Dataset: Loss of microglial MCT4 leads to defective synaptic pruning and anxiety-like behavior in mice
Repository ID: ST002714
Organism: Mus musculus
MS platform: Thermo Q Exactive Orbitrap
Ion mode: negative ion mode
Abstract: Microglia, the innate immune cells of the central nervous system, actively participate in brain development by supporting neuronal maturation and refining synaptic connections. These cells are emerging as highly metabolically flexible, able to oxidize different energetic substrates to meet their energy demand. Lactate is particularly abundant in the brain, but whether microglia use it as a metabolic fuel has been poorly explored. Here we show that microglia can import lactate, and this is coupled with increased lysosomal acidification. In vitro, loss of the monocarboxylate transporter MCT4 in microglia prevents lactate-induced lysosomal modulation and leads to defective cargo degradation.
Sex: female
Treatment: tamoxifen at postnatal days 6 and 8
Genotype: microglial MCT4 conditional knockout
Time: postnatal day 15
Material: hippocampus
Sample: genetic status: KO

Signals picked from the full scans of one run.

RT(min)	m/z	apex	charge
3.30	162.066	2.3e4	-
3.30	129.032	2.3e4	-
3.30	223.073	2.2e4	-
3.30	183.041	2.0e4	-
3.30	125.034	2.0e4	-
3.30	175.025	1.9e4	-
3.30	165.040	1.9e4	-
3.30	183.030	1.9e4	-
3.30	214.073	1.7e4	-
3.30	195.041	1.7e4	-
3.30	209.057	1.7e4	-
3.30	165.077	1.7e4	-
3.30	158.010	1.6e4	-
3.30	226.084	1.5e4	-
3.30	176.057	1.4e4	-
3.30	154.027	1.4e4	-
3.30	202.036	1.4e4	-
3.30	227.068	1.4e4	-
3.30	189.041	1.3e4	-
3.30	221.058	1.3e4	-
3.30	154.040	1.1e4	-
3.30	208.062	1.1e4	-
3.30	235.073	9.8e3	-
3.30	250.084	9.7e3	-
3.30	129.044	8.9e3	-
3.30	174.030	8.5e3	-
3.30	237.053	8.5e3	-
3.30	204.052	8.4e3	-
3.30	117.044	8.1e3	-
3.30	222.078	8.0e3	-
3.30	187.098	7.6e3	-
3.30	223.037	7.5e3	-
3.30	222.053	7.0e3	-
3.30	167.020	7.0e3	-
3.30	211.061	4.9e3	-
3.31	266.116	1.4e4	-
3.31	253.120	7.1e3	-
3.32	125.899	1.2e4	-
3.32	188.020	6.2e3	-
3.32	112.014	6.1e3	-
3.32	223.118	6.2e3	-
3.32	115.002	5.8e3	-
3.32	530.301	5.6e3	-
3.32	585.527	5.4e3	-
3.33	102.008	6.3e4	-
3.33	106.003	2.9e4	-
3.33	98.011	2.7e4	-
3.33	156.943	6.0e3	-
3.33	136.990	5.7e3	-
3.34	97.039	4.1e4	-
3.34	238.084	1.2e4	-
3.34	139.050	6.7e3	-
3.34	571.325	6.1e3	-
3.34	221.066	5.7e3	-
3.35	116.932	1.6e4	-
3.35	110.974	5.9e3	-
3.35	369.267	5.2e3	-
3.36	121.028	5.5e4	-
3.37	427.321	9.8e3	-
3.37	279.111	9.1e3	-
3.37	306.200	8.4e3	-
3.37	149.993	8.2e3	-
3.37	298.156	7.2e3	-
3.38	156.030	5.4e4	-
3.38	142.015	4.3e4	-
3.38	158.035	3.8e4	-
3.38	128.011	3.1e4	-
3.38	144.030	2.9e4	-
3.38	198.041	2.7e4	-
3.38	140.024	2.6e4	-
3.38	160.050	2.4e4	-
3.38	162.041	2.0e4	-
3.38	160.014	1.9e4	-
3.38	169.014	1.7e4	-
3.38	212.057	1.5e4	-
3.38	155.023	1.4e4	-
3.38	154.027	1.4e4	-
3.38	225.052	1.1e4	-
3.38	123.038	1.1e4	-
3.38	210.041	9.6e3	-
3.38	170.010	8.5e3	-
3.38	239.068	7.8e3	-
3.38	133.027	7.5e3	-
3.38	192.031	6.4e3	-
3.38	109.022	6.4e3	-
3.38	139.025	6.1e3	-
3.38	222.053	6.1e3	-
3.38	230.104	5.7e3	-
3.39	211.037	1.1e4	-
3.39	135.038	8.9e3	-
3.39	223.037	8.5e3	-
3.39	109.998	8.3e3	-
3.39	105.019	7.8e3	-
3.40	92.013	5.7e3	-
3.42	125.899	1.3e4	-
3.42	97.064	7.4e3	-
3.42	294.182	5.4e3	-
3.43	94.979	5.4e4	-
3.43	80.915	9.7e3	-
3.43	119.945	8.8e3	-
